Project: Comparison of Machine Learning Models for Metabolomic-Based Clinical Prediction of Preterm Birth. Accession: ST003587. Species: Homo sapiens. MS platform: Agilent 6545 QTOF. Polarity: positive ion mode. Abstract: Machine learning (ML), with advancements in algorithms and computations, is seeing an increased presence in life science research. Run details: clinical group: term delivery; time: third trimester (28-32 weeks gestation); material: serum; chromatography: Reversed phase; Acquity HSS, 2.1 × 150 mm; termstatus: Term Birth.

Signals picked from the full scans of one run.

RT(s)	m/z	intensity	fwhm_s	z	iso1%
387	105.033	8.5e2	3	-	-
387	243.156	5.1e3	3	1	12
388	268.224	4.4e3	3	1	14
388	195.099	1.3e3	4	-	-
388	309.130	1.3e3	5	-	-
388	250.140	2.3e3	3	-	-
388	207.098	9.5e2	5	-	-
389	265.103	8.3e2	12	-	-
389	433.275	2.6e3	9	1	21
389	419.242	1.6e3	9	2	46
390	202.216	1.1e3	4	-	-
390	241.104	9.7e2	4	-	-
390	466.315	9.4e2	4	-	-
390	104.038	8.4e2	16	-	-
391	339.176	4.5e3	4	1	19
391	477.302	3.9e3	9	1	23
391	314.231	9.0e2	4	-	-
391	214.143	2.6e3	3	-	-
391	216.195	1.9e3	3	-	-
391	219.174	1.4e3	4	-	-
392	304.028	7.3e2	3	-	-
392	302.031	1.0e3	4	-	-
392	219.097	1.1e3	6	-	-
392	157.122	7.6e2	4	-	-
393	237.145	4.5e3	9	-	-
393	441.255	1.2e3	10	2	45
393	290.268	9.3e2	3	-	-
393	251.161	1.1e3	15	-	-
393	242.115	8.7e2	4	-	-
393	151.111	8.8e2	16	-	-
394	291.119	1.4e3	4	-	-
394	280.187	1.1e3	5	-	-
394	463.269	1.1e3	8	-	-
394	235.093	9.5e2	5	-	-
394	91.054	7.3e2	15	-	-
394	521.328	4.8e3	9	1	22
394	178.099	2.3e3	3	-	-
394	485.281	7.3e2	7	-	-
395	121.089	3.6e3	4	-	-
395	262.237	1.4e3	3	-	-
395	277.176	1.1e3	3	-	-
395	107.085	9.9e2	18	-	-
395	122.096	1.8e3	6	-	-
395	205.122	1.7e3	4	-	-
396	263.124	4.1e3	7	1	13
396	278.137	1.1e3	4	-	-
396	387.234	1.1e3	8	-	-
396	142.122	7.3e2	4	-	-
396	267.120	3.6e3	4	1	13
396	236.161	8.3e2	6	-	-
397	565.354	5.2e3	9	1	25
397	287.182	2.1e3	4	-	-
397	170.575	9.4e2	3	-	-
397	261.169	1.3e3	4	-	-
398	331.208	2.8e3	6	1	13
398	171.138	7.7e2	4	-	-
398	214.143	2.9e3	4	1	14
398	243.158	1.3e3	4	-	-
398	244.226	7.4e2	3	-	-
399	352.172	1.8e3	4	-	-
399	609.380	5.1e3	8	1	27
399	285.129	1.1e3	5	-	-
399	310.198	2.0e3	4	1	15
399	278.172	1.6e3	4	-	-
399	256.189	1.5e3	4	1	23
399	269.114	1.4e3	4	-	-
400	369.141	2.1e3	4	1	20
400	241.177	9.8e2	4	-	-
401	231.098	9.8e2	5	-	-
401	311.145	9.9e2	7	-	-
401	653.406	4.1e3	9	1	27
401	183.101	1.6e3	15	-	-
401	331.151	7.6e2	6	-	-
402	313.161	2.9e3	6	1	17
403	375.234	2.2e3	5	-	-
403	271.114	2.3e3	5	-	-
403	360.211	2.3e3	8	-	-
403	248.128	1.2e3	4	-	-
403	697.432	2.3e3	9	1	38
403	123.080	1.3e3	20	-	-
403	285.166	8.7e2	15	-	-
404	295.151	4.7e3	5	1	14
404	207.098	1.3e3	5	-	-
404	360.712	8.3e2	9	-	-
405	301.161	1.2e3	7	1	24
405	382.224	3.4e3	9	2	32
405	741.458	1.3e3	8	1	38
406	406.218	2.0e3	9	-	-
406	247.129	1.4e3	12	-	-
406	208.132	1.0e3	6	-	-
406	257.136	8.3e2	6	-	-
406	269.171	8.3e2	5	-	-
407	237.145	3.6e3	4	-	-
407	261.109	2.6e3	4	1	12
407	323.182	1.5e3	6	-	-
407	227.125	1.1e3	4	-	-
407	579.333	8.4e2	8	-	-
407	404.237	2.9e3	9	2	41
407	91.546	8.3e2	4	-	-
408	237.109	3.0e3	9	-	-
408	158.153	1.4e3	3	-	-
408	334.236	1.3e3	3	1	22
408	419.259	1.2e3	6	1	22
408	112.059	1.2e3	3	-	-
408	281.135	1.6e3	7	-	-
408	142.122	1.1e3	3	-	-
409	244.226	1.7e3	4	-	-
409	329.192	1.2e3	8	-	-
409	345.187	1.1e3	5	-	-
409	231.098	1.5e3	4	-	-
409	178.122	1.0e3	4	-	-
410	249.145	2.9e3	5	1	17
410	126.549	2.2e3	4	-	-
410	210.146	9.3e2	4	-	-
410	200.104	8.3e2	3	-	-
410	277.104	2.6e3	4	1	16
410	426.250	2.4e3	9	2	46
410	217.081	2.0e3	4	-	-
410	234.110	1.5e3	4	-	-
410	155.106	1.2e3	5	-	-
410	448.263	2.1e3	9	2	52
410	292.189	1.8e3	6	1	29
410	425.212	7.7e2	5	-	-
411	271.189	1.4e3	3	-	-
411	205.120	1.4e3	7	-	-
411	212.128	9.6e2	5	-	-
411	294.167	7.3e2	4	-	-
411	211.595	1.3e3	5	-	-
411	164.077	1.0e3	4	-	-
411	219.174	9.1e2	4	-	-
411	177.089	7.3e2	5	-	-
411	407.204	7.2e2	5	-	-
412	277.140	2.4e3	7	1	17
413	470.276	1.6e3	9	2	50
413	389.213	1.2e3	9	2	29
413	315.177	9.1e2	5	-	-
414	242.175	3.1e3	4	1	16
414	369.141	3.0e3	4	1	16
414	337.124	2.5e3	4	1	20
414	263.161	2.1e3	5	-	-
414	473.234	1.4e3	4	1	25
414	349.161	7.8e2	5	-	-
414	262.140	9.0e2	3	-	-
415	301.197	2.6e3	7	-	-
415	492.289	1.3e3	9	-	-
415	139.006	8.1e2	3	-	-
415	238.144	2.0e3	4	-	-
415	219.097	1.8e3	5	-	-
415	230.175	1.8e3	6	1	21
415	202.120	1.2e3	3	-	-
415	153.022	1.1e3	4	-	-
415	514.302	9.6e2	7	2	47
415	139.111	7.4e2	10	-	-
415	195.137	3.7e3	6	1	14
415	355.171	9.0e2	4	-	-
415	259.085	7.2e2	5	-	-
416	449.210	3.0e3	3	1	20
416	222.101	2.4e3	3	2	28
416	125.096	2.2e3	4	-	-
416	271.151	1.9e3	4	1	16
416	112.036	1.4e3	4	-	-
416	443.194	1.3e3	3	-	-
416	282.100	1.3e3	5	-	-
416	203.127	1.1e3	4	-	-
416	153.090	1.0e3	4	-	-
416	180.138	9.9e2	4	-	-
416	287.080	9.3e2	4	-	-
416	302.044	8.2e2	4	-	-
416	411.227	7.5e2	9	2	46
416	241.074	5.9e3	4	-	-
416	132.549	2.4e3	4	-	-
416	157.122	2.0e3	4	-	-
416	142.056	1.1e3	4	-	-
416	162.086	1.0e3	3	-	-
416	91.054	1.0e3	4	-	-
416	198.185	2.4e3	3	-	-
416	288.154	1.5e3	4	-	-
416	194.118	1.4e3	5	-	-
416	180.174	1.2e3	3	-	-
417	209.117	4.0e3	4	1	12
417	135.080	1.7e3	4	-	-
417	439.192	1.1e3	4	-	-
417	107.085	1.1e3	4	-	-
417	433.239	8.6e2	8	-	-
417	282.137	7.8e2	4	-	-
417	241.119	2.0e3	4	1	20
417	141.571	1.1e3	3	-	-
417	223.093	1.5e3	4	-	-
418	423.197	2.9e3	4	1	25
418	163.038	2.6e3	4	-	-
418	355.208	8.3e2	3	-	-
419	217.046	1.7e3	4	-	-
419	283.114	8.3e2	5	-	-
419	158.153	1.4e3	4	-	-
419	316.247	1.3e3	3	-	-
419	252.158	9.9e2	4	-	-
419	277.134	9.4e2	2	-	-
419	263.135	3.3e3	3	-	-
419	193.120	3.2e3	7	-	-
419	279.038	1.7e3	4	-	-
